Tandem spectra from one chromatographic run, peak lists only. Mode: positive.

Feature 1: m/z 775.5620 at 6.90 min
m/e           abundance [%]
===========================
89.059        6
133.085       6
255.231       100
256.235       15
757.532       5
775.562       18

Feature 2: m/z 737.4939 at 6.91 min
m/e           abundance [%]
===========================
735.487       100
737.494       10

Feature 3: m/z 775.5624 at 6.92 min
m/e           abundance [%]
===========================
89.059        6
133.085       8
177.110       4
255.231       100
256.235       16
757.533       7
775.563       21

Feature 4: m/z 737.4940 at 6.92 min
m/e           abundance [%]
===========================
735.487       100
737.493       11

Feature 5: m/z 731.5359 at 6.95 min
m/e           abundance [%]
===========================
89.058        6
133.085       6
255.231       100
256.235       15
713.503       7
731.533       16

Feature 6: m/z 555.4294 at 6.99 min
m/e           abundance [%]
===========================
255.231       100
256.235       17
537.399       15
538.402       4
555.430       6

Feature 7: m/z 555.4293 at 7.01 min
m/e           abundance [%]
===========================
89.058        3
255.231       100
256.234       18
537.400       16
538.400       6
555.429       6

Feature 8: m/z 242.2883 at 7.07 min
m/e           abundance [%]
===========================
85.098        100
88.077        38
98.965        18
99.117        39
109.100       22
212.202       18
218.073       39
240.237       31

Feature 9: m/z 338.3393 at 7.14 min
m/e           abundance [%]
===========================
81.066        14
83.084        27
108.089       15
125.130       15
151.153       12
163.150       8
175.148       12
198.186       12
224.174       9
243.205       8
304.062       7
321.305       16
322.315       11
336.702       21
338.338       100

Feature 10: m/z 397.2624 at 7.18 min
m/e           abundance [%]
===========================
107.068       57
149.024       60
151.117       91
153.000       80
163.069       49
181.156       66
229.183       100
262.255       69
273.184       80
293.070       94
354.287       49
356.865       49
361.279       54
361.306       86
395.190       51

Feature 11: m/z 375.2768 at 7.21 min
m/e           abundance [%]
===========================
108.077       8
123.119       11
133.036       6
189.052       9
227.200       100
228.207       4
229.208       10
280.738       9
309.045       9
327.355       9
332.902       5
333.221       4
336.412       6
359.103       5

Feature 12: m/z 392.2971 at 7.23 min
m/e           abundance [%]
===========================
103.039       6
109.098       4
115.075       6
139.114       8
155.103       10
184.887       4
209.030       6
227.199       100
228.204       19
279.136       4
330.231       5
353.283       4

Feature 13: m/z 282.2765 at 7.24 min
m/e           abundance [%]
===========================
81.066        9
83.082        11
97.100        10
100.076       8
101.059       10
115.074       10
128.106       23
198.190       9
199.076       10
205.196       9
241.116       8
247.231       9
250.127       11
252.130       18
252.255       11
264.123       9
265.256       12
282.279       100

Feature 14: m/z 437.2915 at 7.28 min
m/e           abundance [%]
===========================
98.983        92
105.070       10
117.086       11
179.180       16
185.095       21
196.992       12
227.202       11
259.246       13
267.176       15
321.201       11
329.851       15
333.260       14
377.264       100
378.264       25
429.978       12
434.309       20
435.300       11
435.389       13

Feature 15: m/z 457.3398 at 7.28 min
m/e           abundance [%]
===========================
80.943        42
97.948        82
102.063       71
109.099       95
149.089       76
171.083       53
171.107       58
202.900       97
204.016       50
221.116       50
228.826       55
231.084       95
243.063       58
295.191       68
320.945       97
335.291       45
341.318       58
455.297       100

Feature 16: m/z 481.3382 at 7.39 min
m/e           abundance [%]
===========================
82.072        3
87.045        3
89.058        19
95.084        5
111.072       4
117.093       4
133.085       36
177.110       22
178.114       7
184.888       4
239.237       5
262.062       4
283.264       100
284.271       28
285.270       10
362.222       3
479.277       3
479.335       19

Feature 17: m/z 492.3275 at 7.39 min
m/e           abundance [%]
===========================
89.059        8
97.100        4
155.099       3
166.092       6
171.138       18
210.116       4
239.236       6
283.262       100
284.266       15
285.267       3

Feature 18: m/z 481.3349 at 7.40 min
m/e           abundance [%]
===========================
80.054        3
89.059        17
124.077       3
133.086       22
134.087       5
155.097       4
177.107       11
188.102       3
221.141       8
283.263       100
284.265       26
285.262       3
479.332       8

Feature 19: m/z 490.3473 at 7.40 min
m/e           abundance [%]
===========================
89.059        10
133.091       4
166.089       5
171.139       6
177.114       4
188.102       4
210.117       5
221.134       5
239.236       3
283.262       100
284.267       23
285.266       3
351.242       4
373.215       4
488.302       8

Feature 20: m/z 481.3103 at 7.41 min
m/e           abundance [%]
===========================
89.059        12
133.084       19
177.111       16
239.237       4
283.263       94
284.268       17
479.335       10
481.307       100

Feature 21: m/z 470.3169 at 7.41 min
m/e           abundance [%]
===========================
81.069        4
85.097        5
89.060        9
95.083        4
188.105       4
235.954       4
239.237       10
279.224       5
283.263       100
284.263       39
293.281       6
318.797       6
340.214       3
367.171       4
369.240       4
456.303       4
467.533       10
470.314       19

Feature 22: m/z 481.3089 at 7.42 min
m/e           abundance [%]
===========================
80.053        2
87.044        2
89.059        15
131.071       2
133.085       15
134.089       2
155.099       2
177.110       6
221.137       2
283.263       56
284.267       13
479.338       2
481.307       100

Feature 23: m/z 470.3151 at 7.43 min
m/e           abundance [%]
===========================
85.100        5
133.084       5
164.104       5
176.100       5
177.111       13
210.112       4
221.132       3
283.145       4
283.262       100
284.271       18
319.226       3
327.292       3
355.304       4
470.319       7

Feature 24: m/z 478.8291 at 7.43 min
m/e           abundance [%]
===========================
87.042        5
89.059        17
90.063        3
95.084        3
102.067       5
133.085       26
177.111       10
188.102       3
239.235       5
283.263       100
284.265       16
470.320       3
470.824       3

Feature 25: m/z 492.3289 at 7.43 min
m/e           abundance [%]
===========================
85.100        5
89.059        25
125.097       4
133.083       4
144.072       4
177.108       4
199.168       5
203.805       3
210.125       4
239.235       4
283.263       100
284.264       22
421.249       4

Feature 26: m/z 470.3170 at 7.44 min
m/e           abundance [%]
===========================
85.101        3
89.058        9
109.102       7
123.116       3
133.085       4
177.110       3
188.101       5
239.238       5
283.263       100
284.267       13
285.268       7
333.184       5
470.319       10

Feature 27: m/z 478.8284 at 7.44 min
m/e           abundance [%]
===========================
89.059        12
98.988        3
133.085       13
177.110       9
221.142       5
239.243       3
283.263       100
284.267       13
285.271       7

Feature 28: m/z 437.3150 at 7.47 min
m/e           abundance [%]
===========================
89.057        12
95.085        11
98.983        33
133.084       31
133.969       5
155.099       5
177.112       30
239.236       4
240.238       8
261.255       4
270.247       4
283.262       100
284.266       23
285.273       7
308.059       5
322.213       5
377.223       5
377.269       10

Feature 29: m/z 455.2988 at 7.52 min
m/e           abundance [%]
===========================
98.983        16
113.116       5
121.098       6
137.054       8
149.097       5
197.954       6
200.176       6
237.092       5
284.265       6
329.244       6
334.286       5
412.360       5
427.199       7
438.260       6
438.339       5
452.290       7
453.321       5
455.298       100

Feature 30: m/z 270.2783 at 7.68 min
m/e           abundance [%]
===========================
85.100        3
270.278       100

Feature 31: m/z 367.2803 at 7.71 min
m/e           abundance [%]
===========================
89.058        4
119.083       8
147.114       7
161.130       5
170.162       5
175.131       9
299.061       7
365.333       5
367.285       100

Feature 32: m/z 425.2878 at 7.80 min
m/e           abundance [%]
===========================
86.096        3
122.104       3
149.133       4
167.070       3
175.129       3
175.154       4
195.121       2
202.939       3
224.129       3
266.116       3
269.222       3
274.777       4
280.158       3
319.306       3
345.269       3
423.310       3
423.407       3
425.285       100

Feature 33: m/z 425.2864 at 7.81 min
m/e           abundance [%]
===========================
95.086        4
117.090       6
119.085       6
122.027       5
150.133       5
180.990       4
195.119       3
207.181       8
225.113       4
233.228       4
235.132       3
238.987       3
368.192       4
407.333       4
423.339       3
425.286       100

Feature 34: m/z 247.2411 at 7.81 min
m/e           abundance [%]
===========================
124.085       100
125.085       15
135.115       14
148.085       21
149.089       5
151.149       5
165.111       6
177.147       6
203.048       8

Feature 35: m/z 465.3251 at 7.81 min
m/e           abundance [%]
===========================
98.982        11
177.137       20
223.056       11
224.067       12
225.049       12
229.158       11
255.233       22
256.236       20
265.170       14
283.172       12
298.281       18
311.301       12
345.239       15
379.146       14
405.292       33
446.729       16
463.338       25
465.321       100

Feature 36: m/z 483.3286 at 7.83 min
m/e           abundance [%]
===========================
481.268       3
481.349       100
483.331       15

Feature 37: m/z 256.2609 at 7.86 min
m/e           abundance [%]
===========================
84.080        22
97.104        12
170.993       9
188.954       23
238.252       5
256.262       100

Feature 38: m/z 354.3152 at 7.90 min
m/e           abundance [%]
===========================
75.024        11
76.029        5
79.020        7
95.014        14
99.063        4
123.116       5
127.088       5
131.086       11
137.110       5
147.083       5
149.099       5
255.114       5
313.290       18
331.262       4
331.304       100
332.304       20
349.305       6
354.319       45

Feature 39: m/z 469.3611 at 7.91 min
m/e           abundance [%]
===========================
133.083       26
163.142       38
192.181       30
208.115       29
227.201       47
279.151       24
289.289       41
291.269       26
311.287       31
331.115       29
359.047       29
405.279       26
466.322       76
466.489       55
466.532       100
467.324       34
467.372       38
467.521       39

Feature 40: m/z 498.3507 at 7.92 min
m/e           abundance [%]
===========================
89.056        13
99.114        6
116.991       6
124.077       6
133.085       14
146.110       9
164.103       5
171.134       5
177.111       10
221.131       7
311.293       100
312.298       25
364.208       5
429.849       5
434.290       5
495.160       5
495.318       6
495.845       7

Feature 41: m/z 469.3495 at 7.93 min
m/e           abundance [%]
===========================
83.084        5
89.056        13
95.083        4
133.084       10
137.133       4
149.130       6
200.206       5
239.143       6
311.304       12
344.789       5
409.333       5
416.830       5
435.308       5
465.415       5
466.531       20
467.383       6
467.535       22
469.348       100

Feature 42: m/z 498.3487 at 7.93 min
m/e           abundance [%]
===========================
89.059        20
90.062        5
102.069       5
133.085       24
155.097       5
177.112       11
227.199       5
311.295       100
312.297       34
495.324       28
495.569       4
495.819       14
496.323       6
498.348       9

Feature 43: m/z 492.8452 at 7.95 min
m/e           abundance [%]
===========================
87.045        6
89.059        16
133.083       15
155.098       5
171.134       6
177.113       14
199.123       3
239.149       3
265.166       4
267.265       3
297.277       11
298.283       3
311.295       100
312.300       15
313.299       4

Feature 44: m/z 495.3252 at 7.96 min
m/e           abundance [%]
===========================
89.058        22
133.085       24
134.088       5
177.112       13
265.169       3
267.268       3
311.294       100
312.296       19
353.217       4
495.323       84

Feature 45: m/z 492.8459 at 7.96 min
m/e           abundance [%]
===========================
89.059        11
95.087        4
133.085       12
177.112       13
311.293       100
312.299       14
313.306       3

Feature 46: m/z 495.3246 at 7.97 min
m/e           abundance [%]
===========================
89.059        15
133.085       19
155.102       3
177.111       19
221.137       6
265.164       3
311.295       94
312.298       16
495.322       100

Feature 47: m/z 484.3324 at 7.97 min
m/e           abundance [%]
===========================
81.074        4
89.055        5
95.085        6
109.099       6
227.203       7
267.271       7
304.232       3
311.294       100
312.297       15
313.302       6
351.190       5
361.315       4
421.334       4
481.345       8
482.366       3

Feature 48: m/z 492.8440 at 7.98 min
m/e           abundance [%]
===========================
89.059        20
102.069       4
109.098       4
133.085       9
177.110       10
243.087       3
297.283       5
311.294       100
312.296       29
313.306       4

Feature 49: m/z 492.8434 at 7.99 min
m/e           abundance [%]
===========================
80.056        6
89.060        30
111.116       4
113.129       5
124.083       13
133.084       13
144.109       4
177.111       10
221.141       9
232.178       4
243.142       4
259.047       4
284.268       6
299.217       5
311.295       100
312.297       27
397.236       4
420.366       6

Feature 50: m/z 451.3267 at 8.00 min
m/e           abundance [%]
===========================
85.099        6
87.045        5
89.058        22
98.108        5
102.070       6
123.123       5
131.069       7
133.085       45
177.114       21
199.125       6
204.991       6
221.142       7
227.199       7
267.262       12
268.269       5
309.193       7
311.293       100
312.296       44

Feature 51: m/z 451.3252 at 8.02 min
m/e           abundance [%]
===========================
88.047        5
89.058        31
90.063        9
95.084        6
98.985        5
99.122        5
133.084       47
177.109       18
221.138       5
265.163       7
267.266       5
268.271       5
283.166       5
311.294       100
311.920       7
312.296       22
313.301       6
448.809       6

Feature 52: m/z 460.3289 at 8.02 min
m/e           abundance [%]
===========================
95.086        8
97.100        7
111.120       10
133.082       8
157.087       8
232.127       10
273.043       7
283.261       9
299.067       10
311.294       100
312.295       28
321.744       6
402.225       6
419.374       8
422.244       6
457.314       5
458.295       6

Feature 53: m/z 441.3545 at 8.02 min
m/e           abundance [%]
===========================
87.044        17
137.137       7
145.102       7
149.994       6
210.116       13
227.115       5
263.272       9
282.275       7
311.289       10
312.295       12
319.099       10
338.371       9
376.190       10
379.318       10
399.150       7
438.504       28
439.505       19
441.353       100

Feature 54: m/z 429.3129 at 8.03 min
m/e           abundance [%]
===========================
89.059        12
107.067       6
125.095       6
132.074       4
133.083       21
148.068       5
155.100       8
171.137       15
177.110       17
221.136       6
249.251       4
265.164       5
267.267       13
268.276       6
311.293       100
312.299       18
313.296       8
409.265       5

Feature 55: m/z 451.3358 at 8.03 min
m/e           abundance [%]
===========================
85.099        8
89.059        38
98.982        21
133.088       12
135.092       9
151.156       14
177.114       33
221.135       10
222.139       10
228.204       11
237.131       10
265.169       11
267.264       13
283.175       16
311.292       100
311.359       9
312.294       26
441.264       10

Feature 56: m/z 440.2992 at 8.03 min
m/e           abundance [%]
===========================
95.085        45
99.119        16
157.141       24
203.134       29
227.203       14
267.266       15
302.296       18
311.297       100
312.298       25
321.250       30
364.176       24
377.207       23
379.218       24
438.502       62

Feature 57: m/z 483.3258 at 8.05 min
m/e           abundance [%]
===========================
84.055        6
95.083        7
115.113       8
165.091       7
173.149       4
247.247       4
282.914       5
288.046       4
306.352       6
311.300       15
312.292       17
339.264       4
353.275       9
364.290       7
463.393       8
464.468       4
480.565       4
483.331       100

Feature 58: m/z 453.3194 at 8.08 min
m/e           abundance [%]
===========================
98.985        6
175.104       6
181.158       4
183.176       5
191.064       4
288.175       5
308.185       3
311.297       8
312.294       3
313.261       4
323.221       3
395.318       4
408.302       3
409.272       3
431.274       4
435.326       3
451.814       6
453.322       100

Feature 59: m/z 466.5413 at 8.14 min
m/e           abundance [%]
===========================
118.055       79
161.057       100
283.256       58
295.006       97
301.063       91
343.329       67
371.361       70
388.137       70
464.347       55

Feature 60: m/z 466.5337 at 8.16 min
m/e           abundance [%]
===========================
85.066        9
135.115       4
145.103       6
177.153       7
178.120       12
203.129       10
267.221       4
286.220       9
309.269       6
311.122       12
331.168       5
462.514       4
464.389       7
466.538       100

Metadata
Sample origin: Homo sapiens
Instrument: maXis
Study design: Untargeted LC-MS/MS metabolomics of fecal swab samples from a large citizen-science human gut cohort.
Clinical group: unhealthy (not otherwise specified)
Material: feces
Extract: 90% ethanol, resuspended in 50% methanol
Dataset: AmericanGut3K dataset
